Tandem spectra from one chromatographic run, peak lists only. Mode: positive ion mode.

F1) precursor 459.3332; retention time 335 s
459.3330	100
457.3193	11
457.2653	3
456.3084	1
399.1592	1
389.2302	1
369.1928	1
269.1377	1
263.0820	1
259.0853	1
247.0866	2
245.0686	1
229.0772	1
167.1069	1
159.1181	1
133.1013	1
121.1038	1
107.0857	1

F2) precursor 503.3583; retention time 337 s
503.3592	100
501.3418	12
501.2873	7
500.3119	1
435.1757	2
417.1643	3
399.1567	2
389.2213	1
381.1434	1
369.1994	1
333.1752	1
301.0968	1
263.0830	1
261.1081	1
247.0908	1
245.0723	1
133.1019	1
125.0988	1

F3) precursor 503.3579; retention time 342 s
503.3594	100
501.3431	22
501.2898	8
485.3513	1
435.1785	1
417.1663	2
399.1543	3
369.1960	3
345.2094	1
318.1770	2
317.1754	10
295.2321	1
247.0880	2
151.1131	1
133.0872	1
125.0993	1
109.1024	1
97.1013	1

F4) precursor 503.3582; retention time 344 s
503.3590	100
501.3435	37
501.2909	11
500.2728	2
493.3041	2
399.1535	3
318.1795	3
317.1758	13

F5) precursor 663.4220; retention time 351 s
663.4213	20
388.2137	6
387.2097	24
371.2128	20
370.2022	21
369.1988	100
353.2263	10
353.2036	13
352.1923	7
351.1885	28
349.2003	5
336.2271	5
335.2227	21
261.1037	6
247.0869	26
231.0922	6
229.0763	10

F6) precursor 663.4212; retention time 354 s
663.4255	38
661.3980	30
389.2211	11
387.2095	25
372.2164	14
371.2147	83
370.2025	25
369.1982	100
367.1859	15
365.1681	11
354.2057	11
353.2019	43
351.2162	38
351.1865	35
349.2018	18
337.2392	17
335.2233	40
247.0877	20

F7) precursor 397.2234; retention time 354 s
397.2225	70
395.2531	33
371.2147	40
370.2005	15
369.1979	54
353.2035	51
351.1875	48
335.1930	24
333.1840	13
287.1170	14
261.1024	23
248.0929	13
247.0880	100
231.0911	43
229.0777	49
217.0773	13
211.0639	13
121.1012	14

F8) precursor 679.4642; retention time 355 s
679.4678	100
677.4500	19
677.3968	7
369.2657	5
369.1982	5
368.2160	6
367.2133	26
367.1663	4
366.2367	4
366.1993	4
366.1434	8
365.2328	19
365.1972	20
365.1392	36
363.2173	4
337.1081	14
336.2267	8
335.2220	40

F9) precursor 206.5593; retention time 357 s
198.0156	5
197.0145	100
180.0086	5
179.0032	56
160.9931	25
117.0012	11
106.0379	7
105.0355	83
95.0494	17
77.0393	17

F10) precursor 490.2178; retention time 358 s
476.1162	8
475.1129	33
389.0958	9
371.0852	14
335.1039	9
334.1008	100
285.0683	8
267.0571	7
215.0252	9
197.0143	7
179.0034	4
150.0647	6
149.0613	61
105.0344	39

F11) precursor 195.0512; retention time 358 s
184.0040	12
179.0041	50
160.9924	28
136.0480	5
135.0438	10
123.0463	6
117.0047	6
107.0488	16
105.0362	100
95.0501	45
91.0541	9
77.0393	19

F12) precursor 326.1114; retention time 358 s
303.0747	7
225.0638	10
199.0474	14
181.0364	6
150.0641	9
149.0611	100
106.0376	6
105.0346	87
95.0500	4

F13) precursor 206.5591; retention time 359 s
198.0218	5
197.0143	86
179.0033	49
160.9937	20
117.0032	5
106.0380	9
105.0352	100
95.0499	19
77.0395	14

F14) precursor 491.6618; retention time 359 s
476.1155	9
475.1125	33
389.0952	9
371.0850	14
335.1034	13
334.1006	100
285.0678	9
267.0572	7
215.0250	10
197.0145	8
179.0034	5
150.0645	7
149.0611	65
105.0344	42

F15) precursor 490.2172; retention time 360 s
476.1161	7
475.1125	32
389.0955	9
371.0848	13
335.1035	8
334.1006	100
285.0677	8
267.0571	7
215.0250	8
197.0142	7
179.0036	4
150.0644	5
149.0612	58
105.0344	37

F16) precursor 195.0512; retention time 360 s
193.1212	5
179.0040	40
161.9937	5
160.9926	21
135.0461	9
123.0454	5
117.0014	14
107.0488	6
106.0361	6
105.0352	100
95.0499	23
77.0395	21

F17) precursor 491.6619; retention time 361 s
476.1158	10
475.1125	35
389.0958	9
371.0848	15
335.1033	14
334.1007	100
285.0680	9
267.0574	8
215.0251	10
197.0144	8
179.0036	5
150.0645	7
149.0612	67
105.0344	44

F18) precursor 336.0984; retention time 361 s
285.0680	8
267.0573	7
233.0356	4
216.0281	5
215.0250	67
197.0143	49
179.0033	30
160.9928	13
150.0646	12
149.0612	87
106.0377	9
105.0344	100
95.0500	6
77.0395	4

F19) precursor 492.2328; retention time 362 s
476.1157	8
475.1125	33
389.0953	10
373.2301	6
371.0850	16
355.2194	4
335.1036	11
334.1008	100
326.1681	4
285.0679	11
267.0572	9
215.0253	13
197.0142	9
179.0032	5
150.0646	7
149.0611	80
106.0377	4
105.0344	54

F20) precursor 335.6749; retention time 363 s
325.2105	5
285.0683	15
267.0569	13
247.0871	10
231.0931	7
229.0769	6
217.0770	6
216.0278	5
215.0245	59
197.0143	35
179.0033	22
160.9932	10
150.0645	31
149.0611	97
106.0375	14
105.0345	100
95.0503	7

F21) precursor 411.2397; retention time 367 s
411.2397	100
409.2600	10
409.1722	2
394.2988	3
383.1787	4
365.1671	3
353.2075	3
335.1896	5
263.0825	2
247.0874	3
245.0740	4
233.0760	2
227.0614	2
149.0969	2
147.1179	2
135.1193	3
133.0666	4
121.1024	2

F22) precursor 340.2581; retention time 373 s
340.2570	100
338.2414	91
338.1122	45
337.2044	14
331.1805	13
313.1707	23
261.1041	17
247.0873	26
245.0744	27
217.0790	14
215.0270	22
163.0772	28
151.1127	16
125.0959	15
121.1012	15
109.1012	17
105.0328	35
81.0704	16

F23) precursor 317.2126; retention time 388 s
317.2108	12
315.1977	5
150.0646	10
149.0611	100
105.0347	46

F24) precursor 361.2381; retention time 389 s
361.2395	100
359.2217	10
353.2109	7
351.1905	8
337.2205	6
319.2188	12
283.1282	7
263.0858	6
247.0876	7
245.0717	8
233.0727	7
231.0582	6
223.0771	5
163.0782	19
135.1171	5
105.0328	27
98.9757	10
81.0696	6

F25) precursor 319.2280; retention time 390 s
319.2269	100
317.2094	77
311.1905	9
259.0860	9
245.0704	10
229.0760	12
217.0778	13
203.0625	12
199.0672	9
159.1208	12
151.0660	9
146.9986	20
133.1026	15
128.9869	29
110.9778	15
105.0363	13
95.0885	13
95.0223	11

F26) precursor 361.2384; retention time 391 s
361.2390	36
337.2297	8
319.2191	6
164.0792	15
163.0767	100
106.0376	11
105.0342	80

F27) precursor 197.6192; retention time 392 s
193.0410	76
189.0445	91
185.0507	96
181.0567	51
175.0319	42
171.0337	40
167.0382	40
155.0382	61
151.0724	100
146.9986	64
143.0026	36
137.0549	36
130.0483	44
128.9871	81
116.0324	45
110.9768	46
81.0702	63
79.0540	69

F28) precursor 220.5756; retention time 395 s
217.0762	20
216.0264	4
215.0252	100
203.0611	9
199.0658	8
198.0177	4
197.0143	54
179.0023	37
176.9820	6
167.0400	6
160.9944	13
123.0116	4
116.9994	7
105.0356	83
95.0499	18
81.0618	4
79.0536	4
77.0389	9

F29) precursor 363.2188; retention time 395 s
363.2222	9
361.2396	24
317.2094	12
215.0241	17
197.0154	11
180.1139	4
179.0041	8
164.0802	21
163.0771	40
160.9937	7
135.1205	4
106.0381	23
105.0344	100

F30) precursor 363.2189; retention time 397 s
363.2184	19
361.2396	100
333.2098	8
317.2097	13
277.0095	13
245.0737	14
231.0544	9
205.1234	7
197.0120	10
180.1154	11
165.0886	13
165.0525	19
164.0805	13
163.0781	21
152.0816	7
125.0962	9
106.0357	10
105.0339	32

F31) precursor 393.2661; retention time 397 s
393.2657	100
391.2511	39
391.1779	5
353.1969	4
345.1997	11
343.1836	5
329.2043	8
327.1863	10
325.1758	3
311.1983	6
309.1786	5
249.1417	4
245.0737	4
196.0930	4
189.1145	3
109.1005	5
107.0879	6
97.0995	4

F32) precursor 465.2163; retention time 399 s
463.3054	44
463.2814	33
463.2151	6
462.3326	9
462.2958	10
438.1967	17
437.1941	57
421.1865	8
420.1889	27
419.1842	100
402.1759	8
401.1705	35
383.1642	15
310.2402	8
295.0766	12
149.0638	9
133.1019	7
105.0346	9

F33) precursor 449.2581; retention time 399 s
449.2574	33
447.2788	12
438.1963	8
437.1945	52
421.1871	7
420.1874	22
419.1837	100
402.1752	11
401.1729	64
383.1627	19
365.1499	5
163.1347	5
163.0767	4
155.0721	10

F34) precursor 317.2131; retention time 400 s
317.2140	16
150.0645	8
149.0614	100
109.1026	5
107.0858	4
106.0383	5
105.0345	44
95.0880	5

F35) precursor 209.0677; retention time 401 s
203.0609	26
199.0668	25
197.0150	55
193.0410	21
189.0473	20
185.0505	14
181.0549	13
179.0037	47
171.0346	10
165.0106	13
157.0188	11
155.0396	10
149.0605	13
137.0285	16
128.9858	10
105.0353	100
95.0505	25
77.0401	17

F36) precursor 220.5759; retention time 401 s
216.0306	4
215.0260	100
197.0150	91
179.0043	45
160.9933	17
117.0025	4
106.0392	7
105.0349	73
95.0501	10
77.0405	9

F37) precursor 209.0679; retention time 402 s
203.0625	23
199.0676	17
197.0139	54
193.0409	14
189.0465	18
185.0511	11
179.0047	30
175.0294	9
171.0339	12
167.0387	7
165.0086	10
160.9930	19
153.0251	9
137.0276	7
128.9860	8
117.0014	8
105.0354	100
95.0499	18

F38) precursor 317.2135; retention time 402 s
317.2117	31
150.0645	11
149.0618	100
105.0345	49

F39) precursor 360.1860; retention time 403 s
215.0251	13
197.0149	10
179.0040	5
164.0804	9
163.0775	100
106.0380	8
105.0347	99

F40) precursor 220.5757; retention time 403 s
216.0287	7
215.0257	100
197.0149	84
179.0034	48
160.9932	25
117.0019	7
106.0365	4
105.0350	93
95.0497	17
77.0392	9

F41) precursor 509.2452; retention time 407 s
507.3344	12
504.1494	32
503.1452	96
400.1199	13
399.1171	58
381.1074	14
363.1366	12
362.1336	90
319.0533	12
301.1143	39
261.0816	7
215.0253	14
197.0142	11
179.0032	7
164.0811	11
163.0774	100
106.0374	8
105.0347	92

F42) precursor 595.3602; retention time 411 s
595.3591	100
593.6873	26
593.3526	32
592.4180	5
592.3671	4
496.2736	2
495.2606	3
451.2369	5
407.2108	4
291.2374	3
247.2093	4
188.1062	2
177.1146	4
166.0922	3
144.0792	4
133.0868	7
121.0663	2
89.0602	5

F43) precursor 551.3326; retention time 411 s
551.3315	100
549.6603	44
549.3264	60
548.3893	7
548.3431	6
495.2659	4
451.2364	7
407.2081	5
363.1829	3
291.2352	3
251.0801	3
247.2094	6
177.1144	6
166.0928	3
144.0795	4
133.0877	11
121.0669	5
89.0607	7

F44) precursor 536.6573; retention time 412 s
536.6553	100
534.9850	51
534.8497	31
534.6504	68
534.3459	49
533.3521	7
525.2981	3
495.2654	6
451.2360	9
407.2092	6
337.2077	4
251.0828	5
247.2097	6
177.1141	6
144.0787	4
133.0871	10
121.0659	6
89.0608	6

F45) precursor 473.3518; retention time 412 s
473.3524	100
471.3363	14
337.2092	1
107.0879	1

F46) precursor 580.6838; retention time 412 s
580.6827	100
579.0119	35
578.8757	9
578.6770	37
578.3755	19
577.3506	6
495.2643	5
451.2370	6
407.2078	6
291.2359	3
247.2090	5
241.2192	2
177.1151	5
166.0939	3
144.0789	3
133.0880	10
121.0660	3
89.0605	6

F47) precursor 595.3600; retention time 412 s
595.3614	100
593.6880	21
593.3568	23
592.8652	2
592.3668	4
495.2589	3
451.2375	4
407.2090	4
363.1842	2
317.2121	2
291.2346	2
247.2102	5
177.1150	5
166.0926	2
144.0788	3
133.0882	7
121.0665	2
89.0608	5

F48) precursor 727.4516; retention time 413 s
727.4515	100
725.4532	2
724.9478	4
724.4427	4
495.2667	1
451.2396	2
407.2122	1
291.2376	2
247.2108	3
221.1431	1
210.1217	1
188.1074	1
177.1155	3
166.0933	2
144.0795	2
133.0881	5
121.0669	1
89.0614	2

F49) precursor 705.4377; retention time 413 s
705.4377	100
703.4345	2
702.9310	4
702.4281	4
663.4094	2
645.3982	1
495.2647	1
451.2385	2
407.2121	1
355.2242	1
337.2124	5
291.2372	2
247.2102	3
177.1151	2
166.0933	2
144.0791	2
133.0882	4
89.0611	2

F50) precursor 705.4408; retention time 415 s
705.4410	100
703.4420	2
702.9376	3
702.4329	5
663.4129	1
495.2696	1
451.2415	2
407.2142	1
337.2122	3
291.2378	2
247.2115	3
188.1080	1
177.1161	2
166.0939	1
144.0803	2
133.0887	4
121.0676	1
89.0613	2

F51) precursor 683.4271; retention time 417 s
683.4268	100
681.4271	2
680.9216	3
680.4173	5
495.2689	1
451.2412	1
407.2149	1
385.1896	1
291.2388	2
247.2117	2
188.1073	1
177.1154	2
166.0946	1
165.0946	1
144.0806	2
133.0885	4
121.0664	1
89.0619	2

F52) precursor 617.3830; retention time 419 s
617.3828	100
615.3792	3
614.8755	4
614.3745	7
558.0274	1
540.0163	4
477.9964	1
451.2359	1
407.2110	1
320.2342	5
319.2305	23
291.2382	1
247.2105	2
177.1152	2
144.0796	1
133.0880	3
121.0668	1
89.0612	1

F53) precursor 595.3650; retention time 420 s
595.3663	100
593.8646	1
593.3639	4
592.8607	5
592.4092	2
592.3571	8
495.2615	1
451.2364	1
407.2086	1
297.2457	1
291.2371	1
279.2353	2
247.2096	2
177.1146	2
169.1238	1
166.0934	1
133.0867	4
89.0612	2

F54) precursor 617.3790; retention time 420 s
617.3796	66
614.3734	5
540.0125	6
320.2325	19
319.2285	100

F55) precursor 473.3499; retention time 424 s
473.3511	100
471.3008	1

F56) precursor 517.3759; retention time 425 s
517.3779	100
515.3647	1
515.3232	1
133.0877	1
89.0605	1

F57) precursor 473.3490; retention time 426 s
473.3506	100
471.3304	1
471.2975	1
427.3264	1
133.0869	1

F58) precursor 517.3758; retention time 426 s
517.3776	100
515.3670	1
515.3232	1
177.1141	1
133.0874	1
89.0600	1

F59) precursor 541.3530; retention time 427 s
541.3530	100
539.8494	1
539.3521	3
538.8463	6
538.3452	8
371.2137	1
241.2184	2
221.1413	1
177.1132	1
166.0918	1
144.0786	1
133.0874	2
89.0607	2

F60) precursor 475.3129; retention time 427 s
475.3130	46
473.3509	100
472.8059	6
472.3043	8

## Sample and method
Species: Homo sapiens
MS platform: impact
This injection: method: C18 RP-UHPLC, positive mode, Bruker Maxis Impact; material: Stool
Title: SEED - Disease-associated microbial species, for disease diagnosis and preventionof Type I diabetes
